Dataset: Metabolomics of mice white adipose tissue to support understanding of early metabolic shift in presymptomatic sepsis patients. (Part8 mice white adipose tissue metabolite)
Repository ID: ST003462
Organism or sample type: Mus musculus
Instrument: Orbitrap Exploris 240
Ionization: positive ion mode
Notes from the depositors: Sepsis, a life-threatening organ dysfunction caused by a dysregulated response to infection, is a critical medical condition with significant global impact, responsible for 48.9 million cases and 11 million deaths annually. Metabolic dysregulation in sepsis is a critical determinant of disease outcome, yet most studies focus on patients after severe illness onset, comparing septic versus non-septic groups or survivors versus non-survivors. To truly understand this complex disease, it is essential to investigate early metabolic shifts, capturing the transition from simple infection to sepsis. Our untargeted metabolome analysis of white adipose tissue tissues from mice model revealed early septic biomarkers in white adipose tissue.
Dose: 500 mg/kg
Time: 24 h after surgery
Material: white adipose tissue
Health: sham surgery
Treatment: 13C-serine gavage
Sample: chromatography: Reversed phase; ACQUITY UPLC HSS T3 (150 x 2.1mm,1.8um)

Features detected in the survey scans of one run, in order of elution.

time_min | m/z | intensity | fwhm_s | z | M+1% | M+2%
7.02 | 763.634 | 8.7e5 | 3 | - | - | -
7.02 | 724.542 | 7.0e5 | 3 | - | - | -
7.02 | 724.401 | 5.6e5 | 3 | - | - | -
7.02 | 844.965 | 5.4e5 | 3 | - | - | -
7.02 | 709.016 | 4.5e5 | 3 | - | - | -
7.02 | 197.079 | 4.1e5 | 3 | - | - | -
7.02 | 277.128 | 4.1e5 | 2 | - | - | -
7.02 | 845.135 | 3.7e5 | 3 | - | - | -
7.02 | 241.105 | 3.5e5 | 4 | - | - | -
7.02 | 738.415 | 3.1e5 | 3 | - | - | -
7.02 | 84.960 | 2.2e5 | 23 | - | - | -
7.02 | 200.128 | 2.2e5 | 4 | - | - | -
7.02 | 226.141 | 2.0e5 | 8 | - | - | -
7.03 | 227.212 | 6.9e5 | 3 | - | - | -
7.03 | 116.107 | 3.3e5 | 3 | - | - | -
7.03 | 222.112 | 2.1e5 | 19 | - | - | -
7.03 | 210.110 | 1.7e5 | 13 | - | - | -
7.03 | 97.065 | 1.4e5 | 15 | - | - | -
7.04 | 212.176 | 3.4e5 | 3 | - | - | -
7.04 | 768.085 | 2.9e5 | 5 | - | - | -
7.04 | 146.118 | 2.5e5 | 4 | - | - | -
7.05 | 529.330 | 1.1e6 | 3 | 2 | 57 | -
7.05 | 376.226 | 9.0e5 | 3 | - | - | -
7.05 | 445.288 | 8.9e5 | 3 | 2 | 46 | -
7.05 | 630.100 | 6.9e5 | 3 | - | - | -
7.05 | 276.126 | 6.5e5 | 3 | - | - | -
7.05 | 629.849 | 5.0e5 | 3 | 2 | 103 | -
7.05 | 111.117 | 3.5e5 | 3 | - | - | -
7.05 | 839.465 | 2.9e5 | 3 | 3 | 120 | -
7.05 | 69.070 | 2.7e5 | 3 | - | - | -
7.05 | 738.743 | 2.1e5 | 3 | - | - | -
7.05 | 630.601 | 2.0e5 | 3 | - | - | -
7.05 | 690.000 | 1.5e5 | 5 | - | - | -
7.05 | 225.132 | 1.3e5 | 14 | - | - | -
7.05 | 116.071 | 1.0e5 | 13 | - | - | -
7.06 | 203.121 | 6.9e5 | 3 | - | - | -
7.06 | 364.233 | 4.9e5 | 2 | - | - | -
7.06 | 213.110 | 3.1e5 | 4 | - | - | -
7.06 | 725.079 | 3.1e5 | 3 | 3 | 127 | -
7.06 | 141.091 | 3.0e5 | 5 | - | - | -
